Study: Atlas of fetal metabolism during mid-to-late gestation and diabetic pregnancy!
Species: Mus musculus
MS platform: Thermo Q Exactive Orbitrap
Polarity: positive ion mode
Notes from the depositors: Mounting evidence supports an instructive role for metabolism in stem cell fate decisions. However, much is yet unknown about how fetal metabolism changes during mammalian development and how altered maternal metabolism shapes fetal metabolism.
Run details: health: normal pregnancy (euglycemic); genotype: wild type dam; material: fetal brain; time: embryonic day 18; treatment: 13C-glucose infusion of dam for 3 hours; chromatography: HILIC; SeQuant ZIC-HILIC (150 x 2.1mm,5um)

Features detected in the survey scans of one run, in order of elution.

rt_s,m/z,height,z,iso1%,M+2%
213,221.058,1.3e4,-,-,-
213,219.088,1.1e4,-,-,-
213,274.164,1.1e4,-,-,-
216,114.055,9.4e4,-,-,-
216,182.056,8.9e4,-,-,-
216,220.204,8.3e4,-,-,-
216,182.048,7.6e4,-,-,-
216,90.055,6.6e4,-,-,-
216,234.982,3.1e4,-,-,-
216,427.154,1.8e4,-,-,-
216,171.100,1.7e4,-,-,-
216,196.016,1.6e4,-,-,-
216,148.087,1.5e4,-,-,-
216,257.168,1.4e4,-,-,-
216,271.113,1.4e4,-,-,-
216,431.105,1.3e4,-,-,-
216,162.997,1.3e4,-,-,-
216,336.179,1.1e4,-,-,-
219,171.076,1.3e5,-,-,-
219,146.081,1.2e5,-,-,-
219,242.112,7.4e4,-,-,-
219,185.059,7.2e4,-,-,-
219,192.086,6.3e4,-,-,-
219,218.102,6.3e4,-,-,-
219,212.176,5.8e4,-,-,-
219,200.091,5.8e4,-,-,-
219,139.050,5.5e4,-,-,-
219,423.082,5.2e4,-,-,-
219,342.201,4.7e4,-,-,-
219,126.022,4.3e4,-,-,-
219,139.042,3.0e4,-,-,-
219,174.076,2.8e4,-,-,-
219,205.118,2.4e4,-,-,-
219,173.080,2.2e4,-,-,-
219,213.052,1.9e4,-,-,-
219,278.116,1.8e4,-,-,-
219,255.144,1.7e4,-,-,-
219,240.083,1.3e4,-,-,-
222,190.014,8.7e4,-,-,-
222,212.086,8.0e4,-,-,-
222,401.101,7.8e4,-,-,-
222,276.180,6.3e4,-,-,-
222,258.169,3.4e4,-,-,-
222,246.144,2.9e4,-,-,-
222,137.059,2.2e4,-,-,-
222,114.033,2.1e4,-,-,-
222,114.078,1.9e4,-,-,-
222,401.002,1.7e4,-,-,-
222,189.148,1.7e4,-,-,-
222,176.070,1.5e4,-,-,-
222,293.076,1.5e4,-,-,-
222,246.097,1.3e4,-,-,-
222,231.123,1.2e4,-,-,-
226,215.138,1.0e5,-,-,-
226,211.996,7.9e4,-,-,-
226,146.117,5.4e4,-,-,-
226,228.268,5.0e4,-,-,-
226,126.066,4.0e4,-,-,-
226,134.072,3.4e4,-,-,-
226,169.085,1.8e4,-,-,-
226,227.970,1.6e4,-,-,-
226,171.120,8.9e3,-,-,-
229,219.141,1.4e5,-,-,-
229,333.175,7.6e4,-,-,-
229,220.144,5.1e4,-,-,-
229,192.068,4.5e4,-,-,-
229,302.304,4.0e4,-,-,-
229,186.075,3.8e4,-,-,-
229,300.288,3.8e4,-,-,-
229,114.099,3.4e4,-,-,-
229,401.246,2.6e4,-,-,-
229,300.119,2.4e4,-,-,-
229,371.166,2.2e4,-,-,-
229,152.056,2.1e4,-,-,-
229,283.139,1.9e4,-,-,-
229,360.118,1.4e4,-,-,-
229,210.112,9.9e3,-,-,-
232,325.153,1.5e5,1,10,-
232,115.063,7.6e4,-,-,-
232,385.195,7.3e4,1,22,-
232,115.086,6.3e4,-,-,-
232,136.048,5.0e4,-,-,-
232,279.130,3.0e4,-,-,-
232,380.190,2.7e4,-,-,-
232,294.153,2.2e4,-,-,-
232,164.082,1.7e4,-,-,-
232,264.158,1.4e4,-,-,-
232,158.123,1.2e4,-,-,-
232,195.096,1.1e4,-,-,-
235,166.061,1.4e5,-,-,-
235,166.106,1.2e5,-,-,-
235,227.124,7.0e4,-,-,-
235,166.056,6.3e4,-,-,-
235,352.122,3.8e4,-,-,-
235,333.110,3.7e4,-,-,-
235,114.081,3.0e4,-,-,-
235,365.205,2.6e4,-,-,-
235,114.049,2.3e4,-,-,-
235,339.140,2.2e4,-,-,-
235,158.096,2.2e4,-,-,-
235,262.192,1.8e4,-,-,-
235,317.153,1.6e4,-,-,-
235,254.122,1.5e4,-,-,-
235,118.068,1.4e4,-,-,-
235,384.220,1.3e4,-,-,-
235,226.106,1.3e4,-,-,-
235,117.066,1.3e4,-,-,-
235,172.109,1.1e4,-,-,-
238,228.231,1.6e5,1,15,-
238,114.055,1.5e5,1,12,11
238,181.052,1.3e5,-,-,-
238,404.216,1.0e5,1,26,-
238,331.164,1.0e5,1,33,-
238,210.050,9.4e4,-,-,-
238,167.083,8.9e4,-,-,-
238,103.054,7.5e4,-,-,-
238,188.067,6.6e4,-,-,-
238,149.059,6.5e4,-,-,-
238,170.092,6.1e4,-,-,-
238,355.092,5.2e4,-,-,-
238,114.070,5.1e4,-,-,-
238,149.080,5.1e4,-,-,-
238,114.034,4.5e4,-,-,-
238,190.086,4.5e4,-,-,-
238,131.049,4.1e4,-,-,-
238,336.191,3.9e4,-,-,-
238,326.145,3.8e4,-,-,-
238,152.037,3.6e4,-,-,-
238,253.092,3.3e4,-,-,-
238,212.115,3.2e4,-,-,-
238,207.112,3.1e4,-,-,-
238,212.071,2.9e4,-,-,-
238,180.032,2.6e4,-,-,-
238,346.130,2.6e4,-,-,-
238,548.294,2.4e4,-,-,-
238,212.076,2.3e4,-,-,-
238,91.054,2.2e4,-,-,-
238,167.069,2.2e4,-,-,-
238,447.356,2.2e4,-,-,-
238,95.061,2.1e4,-,-,-
238,212.121,1.9e4,-,-,-
238,114.060,1.9e4,-,-,-
238,383.179,1.8e4,-,-,-
238,394.187,1.8e4,-,-,-
238,271.092,1.7e4,-,-,-
238,244.063,1.6e4,-,-,-
238,288.143,9.7e3,-,-,-
242,166.079,1.6e5,-,-,-
242,166.143,1.0e5,-,-,-
242,382.199,8.1e4,1,21,-
242,167.075,7.3e4,-,-,-
242,138.055,5.8e4,-,-,-
242,114.079,5.3e4,-,-,-
242,114.062,4.9e4,-,-,-
242,413.122,4.7e4,-,-,-
242,118.065,4.5e4,-,-,-
242,203.102,3.9e4,-,-,-
242,437.168,2.9e4,-,-,-
242,114.063,2.8e4,-,-,-
242,421.136,2.4e4,-,-,-
242,374.104,2.2e4,-,-,-
242,252.089,2.0e4,-,-,-
242,289.175,1.7e4,-,-,-
242,270.180,1.5e4,-,-,-
242,174.127,1.4e4,-,-,-
242,411.171,1.4e4,-,-,-
242,113.060,1.3e4,-,-,-
245,212.104,9.8e4,-,-,-
245,166.027,7.0e4,-,-,-
245,330.058,6.6e4,-,-,-
245,227.138,5.8e4,-,-,-
245,276.195,4.7e4,-,-,-
245,193.133,2.9e4,-,-,-
245,472.179,2.4e4,-,-,-
245,301.138,2.2e4,-,-,-
245,231.143,1.9e4,-,-,-
245,150.076,1.9e4,-,-,-
245,77.038,1.9e4,-,-,-
245,201.123,1.7e4,-,-,-
245,278.186,1.5e4,-,-,-
245,239.102,1.3e4,-,-,-
248,166.064,8.1e4,-,-,-
248,184.117,7.8e4,-,-,-
248,269.073,5.7e4,-,-,-
248,478.145,3.6e4,-,-,-
248,322.105,3.4e4,-,-,-
248,212.136,3.3e4,-,-,-
248,212.010,2.9e4,-,-,-
248,329.083,2.8e4,-,-,-
248,541.145,2.3e4,-,-,-
248,164.074,1.8e4,-,-,-
248,227.113,1.8e4,-,-,-
251,189.073,5.8e4,-,-,-
251,119.070,4.2e4,-,-,-
251,247.091,3.4e4,-,-,-
251,139.097,2.6e4,-,-,-
251,320.095,2.6e4,-,-,-
251,248.063,2.5e4,-,-,-
251,164.037,2.3e4,-,-,-
251,200.127,2.3e4,-,-,-
251,194.048,1.9e4,-,-,-
251,252.124,1.7e4,-,-,-
251,245.076,1.7e4,-,-,-
251,198.123,1.3e4,-,-,-
255,302.124,1.9e5,1,16,-
255,212.013,8.1e4,-,-,-
255,212.086,7.7e4,-,-,-
255,158.081,7.3e4,-,-,-
255,480.161,5.8e4,-,-,-
255,250.104,3.2e4,-,-,-
255,299.162,2.5e4,-,-,-
255,258.080,2.2e4,-,-,-
255,178.086,1.5e4,-,-,-
255,101.060,1.5e4,-,-,-
255,104.043,1.2e4,-,-,-
258,148.096,9.0e4,-,-,-
258,275.159,4.9e4,-,-,-
258,168.076,3.5e4,-,-,-
258,232.128,2.1e4,-,-,-
261,200.237,1.3e5,1,15,-
261,212.084,9.8e4,-,-,-
261,138.043,6.2e4,-,-,-
261,233.112,5.0e4,-,-,-
261,129.102,4.7e4,-,-,-
261,601.332,4.2e4,-,-,-
261,271.139,3.0e4,-,-,-
261,244.117,2.6e4,-,-,-
261,250.079,2.5e4,-,-,-
261,157.060,2.5e4,-,-,-
261,268.174,2.1e4,-,-,-
261,154.072,2.0e4,-,-,-
261,212.068,1.9e4,-,-,-
261,362.084,1.8e4,-,-,-
261,298.185,1.5e4,-,-,-
265,175.001,1.3e5,-,-,-
265,222.107,1.2e5,1,19,14
265,132.143,9.5e4,-,-,-
265,212.059,9.3e4,-,-,-
265,212.111,9.1e4,-,-,-
265,212.127,8.7e4,-,-,-
265,324.128,8.4e4,-,-,-
265,295.065,5.4e4,-,-,-
265,132.094,5.2e4,-,-,-
265,161.092,4.7e4,-,-,-
265,137.026,4.4e4,-,-,-
265,212.051,3.9e4,-,-,-
265,188.091,3.8e4,-,-,-
265,128.070,3.1e4,-,-,-
265,144.096,2.8e4,-,-,-
265,253.128,2.8e4,-,-,-
265,144.120,2.6e4,-,-,-
265,144.056,2.2e4,-,-,-
265,206.066,2.0e4,-,-,-
265,200.054,2.0e4,-,-,-
265,217.154,1.8e4,-,-,-
265,225.123,1.7e4,-,-,-
265,99.055,1.5e4,-,-,-
265,229.198,1.2e4,-,-,-
268,267.133,1.5e5,-,-,-
268,192.065,9.8e4,-,-,-
268,165.086,9.7e4,-,-,-
268,186.087,7.4e4,-,-,-
268,198.087,6.6e4,-,-,-
268,350.191,6.0e4,-,-,-
268,228.083,5.6e4,-,-,-
268,420.178,4.9e4,-,-,-
268,173.128,4.6e4,-,-,-
268,136.075,4.4e4,-,-,-
268,243.169,3.4e4,-,-,-
268,207.105,3.4e4,-,-,-
268,364.135,3.1e4,-,-,-
268,292.101,2.8e4,-,-,-
268,274.091,2.7e4,-,-,-
268,350.143,2.5e4,-,-,-
268,257.052,2.0e4,-,-,-
268,387.152,2.0e4,-,-,-
268,247.047,1.8e4,-,-,-
268,171.100,1.7e4,-,-,-
268,233.041,1.4e4,-,-,-
268,352.197,1.3e4,-,-,-
271,132.096,1.7e5,-,-,-
271,130.050,1.6e5,1,16,21
271,370.232,1.5e5,1,21,-
271,132.141,1.5e5,-,-,-
271,76.076,1.5e5,-,-,-
271,204.198,1.5e5,-,-,-
271,231.073,1.3e5,1,13,-
271,258.094,5.1e4,-,-,-
271,184.057,4.5e4,-,-,-
271,244.089,4.4e4,-,-,-
271,346.109,3.9e4,-,-,-
271,307.150,3.6e4,-,-,-
271,455.222,3.6e4,-,-,-
271,111.055,3.4e4,-,-,-
271,176.065,3.3e4,-,-,-
271,206.208,3.2e4,-,-,-
271,373.162,3.1e4,-,-,-
271,439.184,3.0e4,-,-,-
271,345.129,2.9e4,-,-,-
271,370.114,2.9e4,-,-,-
271,388.133,2.9e4,-,-,-
271,321.041,2.8e4,-,-,-
271,322.159,2.5e4,-,-,-
271,210.078,2.4e4,-,-,-
271,144.147,2.0e4,-,-,-
271,444.269,1.9e4,-,-,-
274,241.078,1.7e5,1,22,20
274,204.045,1.5e5,1,13,23
274,132.086,1.4e5,-,-,-
274,204.135,1.1e5,-,-,-
274,204.163,8.8e4,-,-,-
274,132.120,7.4e4,-,-,-
274,190.082,7.3e4,-,-,-
274,200.175,7.2e4,-,-,-
274,261.120,5.4e4,-,-,-
274,132.122,5.0e4,-,-,-
274,342.310,5.0e4,-,-,-
274,122.069,3.8e4,-,-,-
274,471.204,2.5e4,-,-,-
274,197.078,2.4e4,-,-,-
274,326.180,2.1e4,-,-,-
274,413.372,2.1e4,-,-,-
274,353.202,2.0e4,-,-,-
274,366.210,1.9e4,-,-,-
274,203.890,1.8e4,-,-,-
274,299.170,1.7e4,-,-,-
278,187.107,1.2e5,-,-,-
278,132.106,9.2e4,-,-,-
278,145.049,6.8e4,-,-,-
278,102.066,6.8e4,-,-,-
278,413.140,6.5e4,-,-,-
278,206.137,6.0e4,-,-,-
278,514.310,5.8e4,-,-,-
278,399.017,2.7e4,-,-,-
278,194.097,1.9e4,-,-,-
278,325.178,1.4e4,-,-,-
281,118.081,1.7e5,-,-,-
281,204.157,1.1e5,1,24,-
281,204.142,1.0e5,-,-,-
281,204.109,1.0e5,-,-,-
281,118.098,9.8e4,-,-,-
281,133.099,9.3e4,-,-,-
281,204.082,9.2e4,-,-,-
281,132.113,6.4e4,-,-,-
281,204.138,6.1e4,-,-,-
281,132.081,6.1e4,-,-,-
281,204.160,6.1e4,-,-,-
281,174.112,5.6e4,-,-,-
281,132.092,4.5e4,-,-,-
281,100.112,3.3e4,-,-,-
281,204.095,2.9e4,-,-,-
284,204.153,1.8e5,1,15,26
284,85.028,1.0e5,-,-,-
284,320.180,9.7e4,-,-,-
284,204.104,7.8e4,-,-,-
284,150.008,6.7e4,-,-,-
284,87.100,4.8e4,-,-,-
284,227.042,2.9e4,-,-,-
284,236.112,2.8e4,-,-,-
284,449.222,2.6e4,-,-,-
284,446.166,2.6e4,-,-,-
284,191.102,2.6e4,-,-,-
284,169.133,2.5e4,-,-,-
284,206.108,2.0e4,-,-,-
284,452.320,1.8e4,-,-,-
284,224.127,1.5e4,-,-,-
287,286.096,1.5e5,-,-,-
287,132.118,1.2e5,-,-,-
287,150.076,1.1e5,-,-,-
287,118.077,1.0e5,-,-,-
287,186.112,8.7e4,-,-,-
287,209.068,7.5e4,-,-,-
287,206.139,7.2e4,-,-,-
287,164.091,6.8e4,-,-,-
287,217.117,6.3e4,-,-,-
287,150.082,4.0e4,-,-,-
287,427.106,2.5e4,-,-,-
287,184.063,2.1e4,-,-,-
287,150.031,2.0e4,-,-,-
290,150.064,1.5e5,-,-,-
290,150.039,1.2e5,-,-,-
290,118.093,1.2e5,-,-,-
290,204.046,1.2e5,-,-,-
290,235.164,1.1e5,-,-,-
290,235.080,1.0e5,-,-,-
290,150.108,1.0e5,-,-,-
290,202.118,9.3e4,-,-,-
290,204.201,8.9e4,-,-,-
290,118.050,7.2e4,-,-,-
290,150.049,6.7e4,-,-,-
290,400.181,6.6e4,-,-,-
290,338.136,5.5e4,-,-,-
290,102.055,4.8e4,-,-,-
290,292.149,4.6e4,-,-,-
290,446.068,4.4e4,-,-,-
290,197.059,4.1e4,-,-,-
290,321.201,3.2e4,-,-,-
290,392.147,3.1e4,-,-,-
290,405.108,2.7e4,-,-,-
290,505.219,1.9e4,-,-,-
